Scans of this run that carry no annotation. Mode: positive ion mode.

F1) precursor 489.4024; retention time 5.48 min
59.0617 17%
177.0906 1%
382.3053 3%
489.4061 100%

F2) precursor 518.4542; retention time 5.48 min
88.1131 50%
262.2429 8%
431.3453 38%
438.3757 7%
483.3953 15%
518.4540 100%

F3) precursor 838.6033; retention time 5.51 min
184.0722 18%
431.3523 8%
780.5529 100%
838.6047 21%

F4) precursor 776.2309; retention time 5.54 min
124.9971 1%
184.0730 13%
185.0748 2%
223.0618 6%
266.9986 4%
281.0508 12%
285.0017 2%
297.0816 6%
299.0620 3%
341.0155 11%
355.0698 34%
359.0268 3%
371.1007 36%
389.1122 4%
415.0407 2%
429.0880 17%
445.1183 21%
503.1078 11%
519.1351 6%
725.1680 1%
730.5290 7%
730.5629 1%
741.1891 11%
746.0251 1%
754.5320 4%
776.2267 100%

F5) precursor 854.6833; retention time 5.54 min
149.0225 16%
167.0344 6%
184.0722 3%
261.1460 5%
279.1579 7%
391.2838 100%
408.3113 4%
429.3712 31%
854.6819 9%

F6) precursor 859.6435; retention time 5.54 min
184.0723 11%
413.2635 100%
469.3635 20%
799.5161 5%

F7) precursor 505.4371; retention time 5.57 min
59.0632 100%
151.0773 6%
156.1366 5%
157.1443 9%
162.0635 3%
165.0892 17%
166.0903 8%
167.0785 12%
179.0730 7%
238.1258 14%
239.1239 7%
326.3249 33%
428.3552 24%
429.3763 21%
430.3727 13%
445.3599 14%
445.3718 11%
445.4060 8%
446.3743 11%
487.2856 11%

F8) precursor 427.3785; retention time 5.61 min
139.1105 21%
165.0900 63%
177.0916 5%
185.1199 76%
203.1186 3%
203.1407 25%
205.1148 6%
218.9791 6%
301.2213 3%
315.2472 12%
323.0253 18%
343.1880 32%
345.2788 4%
399.3607 8%
427.3722 100%

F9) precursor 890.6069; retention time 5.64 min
327.2898 5%
613.5175 100%
873.5436 16%

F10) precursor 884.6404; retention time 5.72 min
100.1145 6%
184.0729 6%
219.1779 1%
446.1639 1%
743.4580 2%
756.5491 2%
783.5535 1%
783.5790 5%
802.5422 10%
822.5095 3%
824.5261 5%
830.5588 3%
840.4833 4%
840.5109 2%
866.5005 4%
867.6579 1%
884.6323 100%

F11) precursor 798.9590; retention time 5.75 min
149.0192 14%
184.0739 100%
219.1718 10%
391.2799 49%
483.3762 12%
507.3726 25%
526.3124 10%
780.5387 57%
780.5717 9%
781.5193 12%
781.5982 12%

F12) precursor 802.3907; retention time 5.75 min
203.1421 4%
219.1744 100%
220.1772 27%
756.5524 5%
784.5281 5%
785.5247 12%

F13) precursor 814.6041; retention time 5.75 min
184.0735 17%
756.5520 100%
780.5554 4%
814.6024 20%

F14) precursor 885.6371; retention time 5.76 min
102.1282 32%
184.0759 11%
544.3285 4%
545.3283 7%
744.4675 9%
756.5402 13%
756.5652 21%
803.5117 22%
803.5393 31%
825.5219 18%
827.6156 18%
868.5671 23%
885.6309 100%

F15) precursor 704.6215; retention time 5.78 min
125.0006 6%
184.0739 100%
185.0766 40%
686.5662 10%
702.3132 6%

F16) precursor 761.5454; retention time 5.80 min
184.0735 27%
524.3165 3%
703.5691 100%
761.5414 84%

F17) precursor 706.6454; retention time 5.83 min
124.9994 3%
184.0740 100%
185.0769 43%
186.0785 36%
187.0824 6%
688.5726 5%

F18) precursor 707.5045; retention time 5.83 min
125.0020 4%
184.0740 100%
185.0772 40%
186.0783 50%
187.0818 10%
526.5201 4%
651.5085 3%
703.5750 10%

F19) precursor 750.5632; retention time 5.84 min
184.0729 58%
703.5734 88%
750.5605 100%

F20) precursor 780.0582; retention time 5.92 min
124.9989 4%
184.0737 100%
185.0745 6%
720.4670 8%
757.5607 14%
758.5649 11%
759.5663 5%

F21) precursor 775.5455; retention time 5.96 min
124.9972 3%
184.0764 18%
385.3420 3%
472.2438 7%
475.8067 4%
502.3210 7%
502.3481 12%
503.3282 7%
503.3688 1%
528.5222 9%
599.5025 8%
599.5163 6%
622.4841 3%
634.9280 2%
682.4521 3%
744.5497 24%
744.5849 3%
745.4788 5%
745.5280 16%
756.5238 4%
756.5461 4%
766.5175 9%
766.5479 6%
767.5275 4%
767.5405 6%
768.5448 6%
775.5544 100%

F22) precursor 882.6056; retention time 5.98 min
184.0728 11%
603.4951 4%
603.5346 31%
604.5401 39%
605.5409 100%
822.5036 5%
838.5167 11%
838.5452 5%
865.5726 36%
865.6586 3%
882.5974 79%

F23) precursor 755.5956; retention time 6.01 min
146.9815 12%
184.0733 100%
185.0775 5%
550.4919 22%
571.4605 10%
572.4723 61%
695.4621 11%
696.4635 92%
728.5304 9%
738.5499 6%
753.1391 8%
753.1846 7%

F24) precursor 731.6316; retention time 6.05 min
184.0734 100%
185.0761 29%
186.0779 12%
713.5842 5%

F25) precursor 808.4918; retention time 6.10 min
124.9997 4%
184.0731 100%
185.0761 23%
186.0769 7%
805.9745 4%

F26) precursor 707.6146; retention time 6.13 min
125.0011 3%
184.0726 100%
185.0767 31%
186.0794 13%

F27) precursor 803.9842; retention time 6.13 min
184.0728 67%
185.0759 6%
413.2643 6%
782.5657 100%
783.5703 96%
784.5656 5%

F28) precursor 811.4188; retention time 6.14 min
184.0734 100%
185.0783 34%
186.0794 21%
478.3384 6%
770.5460 3%
782.5787 12%
783.5582 7%
793.5135 7%
794.5427 3%
794.5723 3%
796.5797 8%
797.5579 4%
798.5806 8%
806.5428 5%
806.5697 18%
807.5632 24%
808.5798 10%
809.5743 20%

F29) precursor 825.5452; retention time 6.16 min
184.0725 7%
367.1921 2%
478.3288 11%
550.3245 16%
623.5005 5%
642.5538 2%
661.4132 1%
697.4151 3%
697.4466 1%
766.5616 3%
767.5293 1%
767.5658 1%
767.5886 6%
782.5714 2%
783.5746 3%
784.5856 1%
785.4569 1%
795.9922 2%
806.5700 5%
806.6174 1%
807.5710 2%
807.5927 1%
807.6233 1%
808.5851 6%
809.5740 1%
809.6071 1%
821.5546 1%
825.5420 100%

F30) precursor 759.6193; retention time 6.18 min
86.0981 4%
125.0004 9%
184.0737 100%
184.9621 4%
185.0761 39%
497.3402 3%
757.1320 15%

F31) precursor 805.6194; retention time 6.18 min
124.9998 3%
184.0733 100%
185.0775 11%
478.3334 4%
490.2552 3%
600.5015 5%
621.4821 12%
622.4844 56%
745.4694 8%
746.4780 55%
758.5616 22%
758.5897 4%
759.5688 70%
760.5748 41%
761.5656 8%
782.5612 16%
783.5723 11%
784.5750 12%
785.5668 7%
787.6014 4%

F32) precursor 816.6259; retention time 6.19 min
184.0734 43%
758.5648 100%
782.5674 51%
783.5671 33%

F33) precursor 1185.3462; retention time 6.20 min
184.0735 8%
758.5630 24%
782.5696 100%
783.5441 6%
784.5971 4%
794.5643 4%
795.5593 6%
796.6002 3%
804.5502 8%
805.5510 8%
806.5729 43%
1185.3336 17%

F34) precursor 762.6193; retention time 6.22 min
125.0006 4%
184.0741 100%
185.0772 51%
186.0782 48%
187.0821 8%

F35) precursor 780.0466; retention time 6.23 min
184.0737 41%
185.0768 4%
758.5677 92%
759.5710 100%
760.5734 15%

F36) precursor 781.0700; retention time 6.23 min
146.9781 4%
184.0731 62%
185.0766 9%
186.0813 5%
575.5093 3%
597.4827 18%
597.5164 4%
721.4792 24%
758.5716 42%
759.5660 100%
760.5700 72%
760.6208 3%
761.5811 42%
761.6287 3%
762.5964 5%

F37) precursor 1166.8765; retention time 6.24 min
184.0740 10%
758.5688 100%
759.5723 47%
782.5682 52%
783.5733 27%

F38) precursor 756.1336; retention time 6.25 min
124.9973 8%
184.0724 100%

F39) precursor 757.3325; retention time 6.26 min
86.1013 5%
184.0738 100%

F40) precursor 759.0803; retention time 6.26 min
86.0980 6%
125.0003 12%
184.0734 100%
184.9619 4%
496.3395 4%
756.1393 7%

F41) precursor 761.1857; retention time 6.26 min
125.0001 5%
184.0733 100%
185.0761 32%
186.0777 14%
758.1318 3%

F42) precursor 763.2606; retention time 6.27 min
86.1000 5%
125.0018 5%
184.0721 100%
185.0764 42%
186.0775 37%
187.0791 12%
188.0843 6%
760.1196 4%
761.5764 5%
761.6076 5%

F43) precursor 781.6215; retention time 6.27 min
146.9805 2%
184.0727 64%
185.0789 3%
575.5062 3%
576.5078 3%
579.5168 3%
579.5401 2%
597.4718 3%
597.4922 4%
598.4867 25%
721.4948 3%
722.4823 21%
745.4691 4%
758.5682 20%
759.5645 17%
759.6124 2%
760.5685 14%
760.6024 4%
761.5782 6%
763.5894 2%
781.6127 100%

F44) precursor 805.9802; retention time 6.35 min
184.0733 51%
185.0763 4%
784.5848 97%
785.5856 100%
786.5939 5%

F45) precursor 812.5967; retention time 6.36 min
184.0726 13%
185.0770 5%
186.0788 4%
187.0800 1%
341.3049 1%
627.5303 9%
753.4818 1%
754.5895 1%
784.5881 1%
785.5906 2%
786.5989 1%
808.5927 2%
812.5983 100%

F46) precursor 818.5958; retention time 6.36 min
184.0730 27%
185.0785 2%
760.5750 5%
784.5841 13%
785.5862 10%
785.6453 1%
808.5793 4%
808.6217 1%
809.5823 5%
810.5923 3%
810.6230 1%
811.5981 2%
818.6024 100%

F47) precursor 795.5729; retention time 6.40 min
184.0733 47%
185.0766 7%
502.3266 3%
579.5375 4%
623.5016 12%
654.5414 5%
747.4889 14%
784.5801 100%
785.5851 52%
786.5929 64%
787.5978 35%
788.6041 16%
790.5779 6%

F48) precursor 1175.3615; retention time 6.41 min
184.0738 10%
746.5739 14%
747.5706 10%
758.5717 29%
759.5733 6%
772.5812 4%
780.5642 3%
781.5520 3%
782.5748 6%
784.5881 100%
785.5871 33%
786.5978 9%
806.5623 7%
807.5632 7%
808.5891 26%
1175.3605 13%

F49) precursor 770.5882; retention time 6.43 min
184.0726 14%
579.5351 17%
580.5371 20%
581.5380 100%
753.5519 7%
770.5805 67%

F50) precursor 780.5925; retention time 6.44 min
184.0738 78%
185.0758 3%
597.4836 6%
758.5643 100%
759.5721 61%

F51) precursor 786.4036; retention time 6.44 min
125.0005 5%
184.0741 100%
185.0769 20%
186.0783 5%

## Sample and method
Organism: Homo sapiens
Study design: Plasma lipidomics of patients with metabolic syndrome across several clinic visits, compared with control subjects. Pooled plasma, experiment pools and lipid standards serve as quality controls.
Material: plasma
Clinical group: control
Data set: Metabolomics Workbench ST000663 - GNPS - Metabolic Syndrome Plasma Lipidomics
